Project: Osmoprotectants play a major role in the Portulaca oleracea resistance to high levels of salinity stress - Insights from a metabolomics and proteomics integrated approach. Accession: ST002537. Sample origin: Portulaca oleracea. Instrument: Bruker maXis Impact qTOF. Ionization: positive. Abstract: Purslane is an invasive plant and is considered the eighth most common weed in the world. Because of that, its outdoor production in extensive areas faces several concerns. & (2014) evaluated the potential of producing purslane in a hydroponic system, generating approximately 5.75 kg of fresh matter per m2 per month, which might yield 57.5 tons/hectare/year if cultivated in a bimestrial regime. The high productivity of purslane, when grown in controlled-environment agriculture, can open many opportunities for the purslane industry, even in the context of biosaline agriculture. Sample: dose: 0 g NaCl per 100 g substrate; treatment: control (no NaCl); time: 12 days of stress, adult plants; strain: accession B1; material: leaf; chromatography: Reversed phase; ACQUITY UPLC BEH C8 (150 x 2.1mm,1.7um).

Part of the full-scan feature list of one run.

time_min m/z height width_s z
15.38 339.3 1.0e4 13 -
15.38 547.4 7.6e3 17 1
15.38 551.4 6.8e3 5 1
15.39 383.3 6.0e3 14 1
15.40 375.3 1.4e4 5 1
15.40 463.3 1.1e4 5 1
15.40 502.4 8.8e3 5 1
15.40 507.3 1.0e4 5 1
15.40 227.1 5.5e3 5 -
15.41 397.3 3.8e3 5 1
15.42 419.3 1.4e4 5 1
15.42 458.3 6.4e3 5 -
15.44 425.2 1.4e4 4 1
15.47 254.2 9.1e3 4 1
15.48 270.3 4.9e3 4 -
15.49 522.6 4.2e3 54 -
15.52 102.1 9.1e3 27 -
15.53 124.1 9.4e3 82 -
15.55 550.6 3.9e3 84 -
15.57 158.2 3.2e3 58 -
15.62 219.1 4.8e3 4 -
15.63 329.2 1.6e4 5 1
15.63 102.1 1.0e4 4 -
15.64 570.5 3.8e3 3 -
15.68 280.3 3.4e3 6 -
15.70 251.0 5.4e3 3 -
15.71 547.4 4.1e3 8 -
15.71 650.4 3.5e3 5 -
15.72 606.4 4.4e3 4 -
15.73 102.1 9.6e3 5 -
15.74 562.3 4.4e3 4 1
15.75 567.3 4.7e3 4 1
15.75 556.4 4.3e3 6 1
15.76 523.3 4.2e3 5 -
15.78 479.2 3.5e3 4 1
15.79 517.4 3.2e3 5 -
15.79 512.4 7.6e3 5 1
15.79 468.4 6.5e3 5 1
15.80 473.3 6.5e3 5 1
15.80 407.3 5.4e3 5 -
15.80 151.1 3.9e3 6 -
15.80 102.1 1.0e4 3 -
15.81 275.3 5.2e3 5 -
15.82 341.3 4.6e4 5 1
15.82 385.3 2.7e4 5 1
15.82 319.3 1.8e4 5 1
15.82 297.2 1.7e4 5 1
15.82 429.3 1.3e4 5 1
15.82 357.2 6.0e3 5 1
15.82 424.4 5.0e3 5 1
15.82 363.3 1.6e4 5 1
15.85 355.3 1.1e4 7 -
15.85 102.1 9.3e3 2 -
15.87 619.4 4.0e3 19 -
15.87 507.9 3.5e3 7 -
15.88 102.1 9.1e3 2 -
15.88 658.5 4.5e3 25 1
15.90 614.5 6.5e3 30 1
15.91 571.5 3.3e3 21 -
15.92 531.4 5.3e3 28 1
15.92 575.4 4.4e3 16 1
15.93 570.5 9.3e3 27 -
15.93 487.4 8.7e3 28 1
15.93 87.0 3.7e3 60 -
15.93 527.4 3.5e3 19 -
15.95 526.4 9.8e3 27 -
15.95 482.4 9.4e3 26 1
15.96 102.1 9.8e3 2 -
15.96 421.3 4.7e3 12 1
15.97 355.3 1.7e4 13 1
15.98 102.1 1.1e4 2 -
15.98 443.3 1.4e4 26 1
15.99 399.3 1.5e4 25 -
15.99 333.3 6.3e3 11 -
15.99 438.4 6.0e3 27 -
16.00 377.3 8.8e3 24 -
16.00 642.5 3.2e3 4 -
16.01 400.3 3.9e3 24 -
16.01 598.5 3.8e3 5 -
16.01 575.4 3.5e3 12 -
16.01 421.3 3.4e3 2 -
16.03 579.9 4.0e3 14 -
16.04 178.1 6.1e3 64 -
16.05 102.1 1.0e4 4 -
16.09 195.1 4.8e3 12 -
16.11 421.4 4.0e3 10 -
16.14 102.1 1.0e4 6 -
16.20 256.3 9.4e3 6 -
16.20 693.5 3.2e3 31 -
16.26 425.3 5.5e3 5 -
16.26 413.3 3.3e3 5 -
16.28 102.1 1.1e4 6 -
16.30 311.3 3.2e3 9 -
16.30 309.1 4.5e3 92 -
16.31 369.3 4.3e3 5 -
16.32 283.3 7.1e3 3 -
16.35 696.0 3.5e3 28 -
16.36 265.3 4.9e3 6 1
16.36 282.3 4.7e4 6 1
16.43 102.1 1.2e4 13 -
16.44 270.3 3.9e3 6 -
16.45 393.3 3.3e3 3 -
16.47 393.3 6.3e3 1 -
16.50 413.3 5.5e3 10 1
16.50 397.3 1.0e4 17 -
16.50 149.0 4.5e3 9 -
16.50 371.2 3.4e3 10 -
16.60 413.3 3.3e3 4 -
16.61 457.3 4.1e3 2 -
16.61 393.3 3.7e4 10 1
16.61 409.3 7.7e3 10 1
16.61 371.3 6.8e3 8 -
16.66 495.2 4.5e3 13 -
16.70 323.1 8.9e3 11 -
16.70 479.2 6.4e3 11 1
16.72 305.1 9.2e3 12 -
16.77 393.3 5.6e3 3 -
16.78 664.5 3.4e3 17 -
16.79 101.1 1.1e4 102 -
16.81 393.3 4.4e3 2 -
16.82 102.1 1.2e4 18 -
16.85 393.3 5.1e3 6 -
16.86 608.9 4.2e3 21 -
16.86 523.3 3.7e3 5 -
16.90 122.0 2.9e4 17 -
16.90 217.1 3.7e3 80 -
16.91 371.2 6.1e3 9 -
16.91 667.0 4.2e3 20 -
16.91 261.1 3.4e3 93 -
16.91 273.1 8.2e3 102 -
16.91 133.9 3.8e3 25 -
16.92 102.1 2.3e4 5 -
16.92 124.0 1.1e4 17 -
16.92 130.2 4.1e3 12 -
16.92 325.3 7.8e3 6 -
16.93 145.0 5.6e3 18 -
16.94 178.1 1.4e4 9 1
16.94 227.0 1.3e4 5 -
16.94 611.4 4.6e3 6 1
16.94 91.0 1.1e4 5 -
16.94 159.0 6.4e3 6 -
16.95 102.1 3.1e4 6 1
16.95 457.3 5.1e3 7 -
16.95 669.4 3.5e3 6 -
16.95 369.3 7.4e3 7 1
16.96 413.3 5.8e3 7 1
16.96 256.3 4.8e3 9 -
16.96 242.9 1.5e4 6 -
16.96 378.9 4.2e3 5 -
16.98 174.9 3.7e3 7 -
16.99 107.0 5.6e3 9 -
17.01 394.9 4.7e3 6 -
17.01 258.9 1.6e4 6 -
17.01 194.1 7.8e3 10 -
17.01 462.9 3.6e3 6 -
17.01 667.0 3.6e3 5 -
17.02 274.9 1.3e4 5 -
17.02 410.8 4.5e3 5 -
17.02 478.8 3.9e3 5 -
17.03 426.8 3.3e3 5 -
17.03 289.0 3.3e3 9 -
17.04 606.4 3.4e3 7 -
17.04 122.9 1.6e4 6 -
17.04 190.9 5.9e3 6 -
17.04 264.9 3.3e3 5 -
17.05 206.9 3.4e3 4 -
17.05 522.6 3.4e3 3 1
17.06 403.1 4.3e3 5 -
17.06 664.5 3.4e3 5 -
17.07 387.1 5.7e3 4 -
17.07 262.1 4.2e3 2 -
17.07 325.3 1.0e4 8 -
17.07 338.3 3.7e3 3 -
17.08 247.2 1.8e4 1 1
17.08 156.0 1.4e4 1 1
17.08 284.3 1.0e4 2 1
17.08 132.0 7.6e3 16 -
17.09 224.1 2.9e4 1 1
17.09 465.2 5.0e3 1 -
17.09 261.9 4.1e3 1 -
17.09 513.8 3.9e3 2 -
17.09 467.8 3.9e3 3 -
17.09 485.8 3.3e3 2 -
17.09 97.0 1.6e5 1 -
17.09 185.0 5.1e4 3 -
17.09 115.0 1.2e4 3 -
17.09 180.0 9.2e3 3 -
17.09 471.8 8.5e3 2 -
17.09 320.9 8.1e3 3 1
17.09 203.0 6.7e3 3 -
17.09 148.0 5.7e3 2 -
17.09 453.8 5.4e3 2 -
17.09 117.0 4.9e3 3 -
17.09 489.8 4.6e3 2 -
17.09 133.0 4.1e3 3 -
17.09 263.9 3.3e3 1 -
17.09 283.9 3.3e3 2 -
17.09 322.9 3.2e3 3 -
17.10 99.5 2.9e5 3 -
17.10 144.0 9.0e4 2 -
